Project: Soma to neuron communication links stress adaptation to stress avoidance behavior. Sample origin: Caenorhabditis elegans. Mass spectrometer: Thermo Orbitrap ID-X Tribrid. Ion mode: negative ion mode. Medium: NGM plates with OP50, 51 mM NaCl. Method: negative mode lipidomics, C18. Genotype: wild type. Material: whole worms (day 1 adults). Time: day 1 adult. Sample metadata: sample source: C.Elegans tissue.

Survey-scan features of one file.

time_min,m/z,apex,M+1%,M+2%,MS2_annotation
18.74,756.6509,5.6e5,45,-,
18.77,814.6320,5.8e5,50,18,PE 41:1; C46H90NO8P [M-H]-
18.79,756.6715,1.1e7,49,13,C45H90NO7-
18.79,759.6458,1.7e6,46,12,
18.79,732.6272,6.3e5,52,-,C43H87NO5 [M+Cl]-
18.79,651.5566,6.0e5,49,-,
18.87,665.5723,2.3e6,46,12,
18.92,772.4858,7.1e5,98,-,
19.00,738.6613,1.1e7,49,11,
19.00,708.6507,5.7e6,48,-,C42H83NO3 [M+CH3COO]-
19.00,678.6398,2.2e6,49,12,C43H84NO4-
19.00,741.6357,1.1e6,49,-,
19.05,770.6871,1.9e6,52,-,C44H89NO5 [M+CH3COO]-
19.05,1016.7671,5.7e5,79,27,C60H107NO9P-
19.07,696.6508,2.0e7,47,11,C43H86NO5-
19.07,699.6252,8.7e5,47,-,
19.10,822.4385,4.5e6,42,9,
19.10,825.4131,1.3e6,37,-,
19.10,726.6616,8.9e5,49,-,
19.12,683.5827,2.2e6,47,13,
19.15,738.6614,3.2e7,49,11,
19.15,678.6398,6.3e6,49,13,C43H85NO4 [M-H]-
19.15,741.6357,3.4e6,49,11,
19.15,714.6167,1.1e6,44,34,
19.15,741.6813,1.1e6,28,-,
19.15,820.6638,9.5e5,54,13,
19.15,838.6219,8.1e5,77,-,
19.15,800.6763,6.6e5,57,-,
19.15,711.6253,6.5e5,43,-,
19.17,708.6507,8.3e6,51,-,
19.20,770.6870,5.0e6,55,14,C44H89NO5 [M+CH3COO]-
19.20,773.6615,6.0e5,43,-,
19.38,752.6767,1.2e7,53,11,C44H87NO4 [M+CH3COO]-
19.38,722.6664,2.4e6,52,13,
19.38,692.6551,2.2e6,49,13,C44H86NO4-
19.38,755.6512,8.8e5,49,-,
19.45,710.6664,6.9e6,47,12,C44H88NO5-
19.48,740.6770,9.9e5,54,11,
19.48,1030.7830,8.5e5,73,27,
19.50,479.4831,6.1e5,39,-,
19.53,722.6664,8.2e6,52,-,
19.53,754.6928,1.3e6,49,16,
19.55,784.7028,5.9e6,51,14,
19.66,994.7829,6.6e5,72,29,
19.73,736.6820,3.1e6,55,14,C44H87NO3 [M+CH3COO]-
19.78,850.4696,7.6e6,43,10,
19.78,283.2642,7.4e6,-,-,
19.78,724.6820,5.7e6,50,14,C45H90NO5-
19.78,1008.7985,1.1e6,69,25,
19.78,853.4445,9.2e5,37,-,
19.78,1014.7878,8.9e5,73,27,
19.78,754.6924,6.4e5,56,-,C46H92NO6-
19.83,768.7081,1.4e6,50,15,
19.83,982.7827,7.4e5,65,23,
19.86,284.2675,1.4e6,-,-,
19.93,738.6976,1.5e6,56,13,
20.24,878.5010,5.6e6,43,10,
20.26,752.7131,6.0e5,56,-,
20.42,994.8195,1.0e6,67,-,
20.48,996.8333,5.7e5,64,26,
20.58,906.5321,2.9e6,48,12,
20.84,934.5635,8.3e5,51,15,
21.49,287.9942,6.9e6,-,-,
21.56,288.9942,6.1e5,-,-,
21.56,288.0306,1.3e6,9,-,
22.04,389.3090,2.5e6,-,-,
22.21,284.2675,1.4e6,-,-,
22.48,283.2642,7.2e6,-,-,
26.35,305.0231,4.0e6,10,2,
26.35,387.0259,3.3e6,10,2,
26.35,469.0290,1.9e6,14,3,
26.35,551.0321,1.4e6,15,4,
26.35,633.0351,7.8e5,15,-,
